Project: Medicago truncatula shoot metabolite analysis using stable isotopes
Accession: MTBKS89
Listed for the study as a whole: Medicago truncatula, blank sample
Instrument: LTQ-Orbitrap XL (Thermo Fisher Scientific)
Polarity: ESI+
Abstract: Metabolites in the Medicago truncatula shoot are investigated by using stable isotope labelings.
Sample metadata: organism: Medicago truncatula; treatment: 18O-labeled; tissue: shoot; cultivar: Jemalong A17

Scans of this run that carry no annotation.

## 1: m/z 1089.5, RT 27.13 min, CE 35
mzs = [457.2,465.3,514.8,604.0,611.2,648.9,793.2,824.2,825.1,840.3,846.6,867.3,872.1,900.7,954.9,955.9,1001.4,1027.1,1043.3,1044.0,1044.9,1045.6,1046.5,1068.5,1069.4,1070.3,1071.4,1072.4]
intensities = [100,64,44,57,44,82,38,88,87,44,37,34,40,35,68,52,43,37,52,62,38,72,50,67,85,78,67,36]

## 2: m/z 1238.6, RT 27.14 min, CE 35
mzs = [433.3,565.3,566.4,567.4,694.7,695.6,696.5,1075.4,1076.5,1192.2]
intensities = [9,100,29,6,6,46,15,33,18,8]

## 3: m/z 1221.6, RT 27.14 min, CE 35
mzs = [655.1,675.1,693.8,735.7,765.9,767.1,778.0,779.0,866.1,878.1,890.0,978.0,990.1,1090.0,1091.3,1175.9,1176.8,1177.7,1198.7,1200.1,1203.6]
intensities = [7,6,5,6,13,8,12,4,7,31,25,20,34,100,6,7,26,18,19,4,5]

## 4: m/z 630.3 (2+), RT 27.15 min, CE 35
mzs = [467.2,497.4,498.3,499.6,519.2,523.4,533.3,538.2,539.0,541.3,542.2,548.6,555.2,564.2,581.3,585.4,607.2,612.3,616.0,619.5,643.1,717.1,757.3,775.2,849.3,1125.5,1126.6,1127.4]
intensities = [19,25,21,12,56,30,24,27,37,12,87,15,23,100,11,17,19,17,13,12,13,15,22,35,18,17,27,66]

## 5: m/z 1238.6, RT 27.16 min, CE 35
mzs = [433.3,457.2,503.2,565.3,566.3,567.2,649.1,695.5,696.6,697.5,824.6,1076.5,1077.6,1107.6]
intensities = [6,14,5,100,19,9,14,13,15,51,10,10,27,8]

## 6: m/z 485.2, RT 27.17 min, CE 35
mzs = [145.1,213.1,231.1,249.0,303.1,305.3,322.5,323.2,392.7,399.0,421.4,423.2,425.4,438.2,439.3,440.5,441.3,447.2,448.2,449.0,457.4,463.8,464.4,465.2,466.2,467.2,468.3,475.9]
intensities = [9,6,39,100,15,15,10,11,39,8,9,9,10,8,42,8,13,8,6,9,5,9,9,24,34,49,9,5]

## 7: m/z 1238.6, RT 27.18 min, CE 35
mzs = [433.2,465.5,466.3,565.2,566.3,567.4,695.4,696.5,1075.4,1076.6,1105.3,1106.5]
intensities = [5,6,5,100,24,6,70,19,44,17,9,9]

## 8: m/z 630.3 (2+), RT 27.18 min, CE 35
mzs = [382.4,489.3,497.4,498.4,499.7,504.7,514.5,519.2,523.2,524.0,533.2,538.1,538.8,539.4,542.2,549.0,564.1,585.3,586.4,595.9,607.2,612.3,619.8,775.2,849.3,1125.5,1126.5,1127.4]
intensities = [24,21,38,18,37,51,20,45,25,42,24,44,72,30,68,20,100,20,20,21,19,23,31,25,18,28,53,80]

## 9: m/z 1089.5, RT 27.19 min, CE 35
mzs = [343.2,379.3,525.3,581.4,635.5,695.3,701.2,724.3,740.6,747.3,760.9,781.8,853.3,885.5,903.2,942.0,957.3,959.2,970.0,982.2,1024.3,1028.8,1043.5,1045.5,1059.3,1063.8,1071.5,1073.1]
intensities = [6,6,6,8,10,18,21,6,12,15,14,10,25,13,16,38,8,34,31,6,12,10,100,75,27,52,10,39]

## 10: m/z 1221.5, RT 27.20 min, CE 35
mzs = [647.1,689.4,691.8,709.6,778.0,846.2,867.0,873.5,878.1,879.4,890.2,957.9,969.9,978.0,979.0,988.3,989.9,999.0,1090.0,1103.8,1122.3,1163.1,1176.7,1177.6,1203.2]
intensities = [4,4,6,4,5,5,8,4,33,4,14,5,5,32,5,5,41,8,100,7,7,5,30,36,5]

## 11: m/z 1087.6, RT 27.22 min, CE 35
mzs = [397.7,525.3,625.4,627.2,676.2,678.5,693.4,696.3,749.5,764.5,789.5,811.2,837.6,839.7,851.4,856.7,889.5,956.2,965.9,993.7,996.2,1002.7,1019.5,1028.4,1029.5,1043.5,1052.8,1069.7]
intensities = [8,27,24,9,11,8,7,17,21,24,25,31,26,29,8,10,11,20,8,8,17,17,7,16,45,100,12,68]

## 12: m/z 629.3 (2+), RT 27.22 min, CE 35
mzs = [382.4,481.2,499.2,503.7,504.5,513.7,523.2,524.0,528.1,538.0,539.2,543.4,547.7,548.3,563.1,581.0,584.8,585.6,595.2,604.4,611.4,614.1,619.1,715.5,847.2,1095.4,1124.8,1125.7]
intensities = [16,10,43,23,33,14,45,13,13,100,18,12,12,10,30,18,12,34,35,11,19,21,25,9,11,11,32,37]
